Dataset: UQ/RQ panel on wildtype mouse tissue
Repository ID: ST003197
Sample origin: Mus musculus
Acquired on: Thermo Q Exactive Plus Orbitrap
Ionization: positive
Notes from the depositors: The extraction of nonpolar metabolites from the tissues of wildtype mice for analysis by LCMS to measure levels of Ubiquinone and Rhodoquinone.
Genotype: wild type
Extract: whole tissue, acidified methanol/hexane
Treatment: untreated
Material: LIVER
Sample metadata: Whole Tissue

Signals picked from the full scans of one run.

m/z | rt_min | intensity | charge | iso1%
950.488 | 10.03 | 2.4e4 | - | -
869.457 | 10.03 | 1.8e4 | - | -
902.574 | 10.03 | 4.3e4 | - | -
891.507 | 10.03 | 3.0e4 | - | -
919.529 | 10.03 | 2.3e4 | - | -
893.468 | 10.03 | 2.2e4 | - | -
793.040 | 10.03 | 1.8e4 | - | -
884.526 | 10.04 | 3.7e4 | - | -
839.544 | 10.04 | 2.0e4 | - | -
923.536 | 10.04 | 2.8e4 | - | -
929.518 | 10.04 | 2.5e4 | - | -
974.484 | 10.04 | 2.3e4 | - | -
619.305 | 10.04 | 2.1e4 | - | -
842.567 | 10.04 | 2.0e4 | - | -
819.059 | 10.04 | 1.9e4 | - | -
947.493 | 10.04 | 1.8e4 | - | -
805.051 | 10.04 | 3.6e4 | - | -
990.555 | 10.04 | 3.3e4 | - | -
865.439 | 10.04 | 3.1e4 | - | -
933.522 | 10.04 | 2.5e4 | - | -
795.579 | 10.04 | 4.0e4 | - | -
922.551 | 10.04 | 2.6e4 | - | -
892.448 | 10.04 | 2.5e4 | - | -
954.438 | 10.04 | 2.2e4 | - | -
906.487 | 10.05 | 3.8e4 | - | -
772.596 | 10.05 | 3.9e4 | - | -
819.446 | 10.05 | 2.8e4 | - | -
980.499 | 10.05 | 4.1e4 | 1 | 60
852.556 | 10.05 | 2.6e4 | - | -
800.468 | 10.05 | 2.5e4 | - | -
956.502 | 10.06 | 5.9e4 | 1 | 60
914.524 | 10.06 | 2.9e4 | - | -
610.182 | 10.06 | 2.9e4 | - | -
924.498 | 10.06 | 2.1e4 | - | -
891.500 | 10.06 | 2.0e4 | - | -
906.614 | 10.06 | 3.3e4 | - | -
849.554 | 10.06 | 3.1e4 | - | -
934.510 | 10.06 | 2.5e4 | - | -
824.574 | 10.06 | 4.5e4 | - | -
857.576 | 10.06 | 2.5e4 | - | -
927.510 | 10.06 | 2.2e4 | - | -
851.478 | 10.06 | 2.0e4 | - | -
814.696 | 10.06 | 3.5e4 | - | -
903.575 | 10.06 | 3.0e4 | - | -
942.525 | 10.06 | 2.6e4 | - | -
825.590 | 10.06 | 2.6e4 | - | -
840.427 | 10.07 | 4.1e4 | - | -
886.540 | 10.07 | 3.1e4 | - | -
878.564 | 10.07 | 2.2e4 | - | -
841.451 | 10.07 | 2.1e4 | - | -
925.528 | 10.07 | 4.0e4 | - | -
818.422 | 10.07 | 5.2e4 | - | -
923.503 | 10.07 | 2.7e4 | - | -
867.639 | 10.07 | 1.8e4 | - | -
865.617 | 10.07 | 3.8e4 | - | -
841.616 | 10.08 | 4.8e4 | 1 | 53
858.502 | 10.08 | 1.9e4 | - | -
865.451 | 10.08 | 3.7e4 | - | -
765.816 | 10.08 | 2.7e4 | - | -
910.535 | 10.08 | 4.0e4 | - | -
886.568 | 10.08 | 3.5e4 | - | -
898.476 | 10.08 | 2.7e4 | - | -
941.492 | 10.09 | 3.6e4 | - | -
880.469 | 10.09 | 2.1e4 | - | -
848.476 | 10.09 | 4.1e4 | - | -
798.554 | 10.09 | 2.6e4 | - | -
866.481 | 10.09 | 2.5e4 | - | -
858.486 | 10.09 | 2.5e4 | - | -
870.537 | 10.09 | 2.4e4 | - | -
856.426 | 10.09 | 2.7e4 | - | -
852.555 | 10.09 | 2.3e4 | - | -
849.481 | 10.10 | 2.4e4 | - | -
896.492 | 10.10 | 2.1e4 | - | -
759.454 | 10.10 | 1.9e4 | - | -
861.543 | 10.10 | 3.1e4 | - | -
899.494 | 10.10 | 2.4e4 | - | -
764.293 | 10.11 | 4.8e4 | - | -
881.522 | 10.11 | 4.1e4 | - | -
801.517 | 10.11 | 2.7e4 | - | -
897.486 | 10.11 | 2.3e4 | - | -
860.539 | 10.11 | 5.0e4 | - | -
900.486 | 10.11 | 2.0e4 | 1 | 77
898.468 | 10.11 | 2.8e4 | - | -
850.473 | 10.11 | 2.7e4 | - | -
890.477 | 10.11 | 2.7e4 | - | -
848.455 | 10.11 | 4.2e4 | - | -
753.537 | 10.12 | 2.9e4 | - | -
855.422 | 10.12 | 2.9e4 | - | -
759.447 | 10.12 | 2.7e4 | - | -
830.431 | 10.12 | 1.8e4 | - | -
896.477 | 10.12 | 2.3e4 | - | -
880.447 | 10.12 | 2.2e4 | - | -
862.534 | 10.12 | 2.0e4 | - | -
857.420 | 10.12 | 1.9e4 | - | -
814.697 | 10.12 | 4.9e4 | - | -
898.484 | 10.12 | 2.8e4 | - | -
880.471 | 10.12 | 2.2e4 | - | -
911.550 | 10.12 | 2.8e4 | - | -
856.572 | 10.12 | 2.8e4 | - | -
897.469 | 10.12 | 2.4e4 | - | -
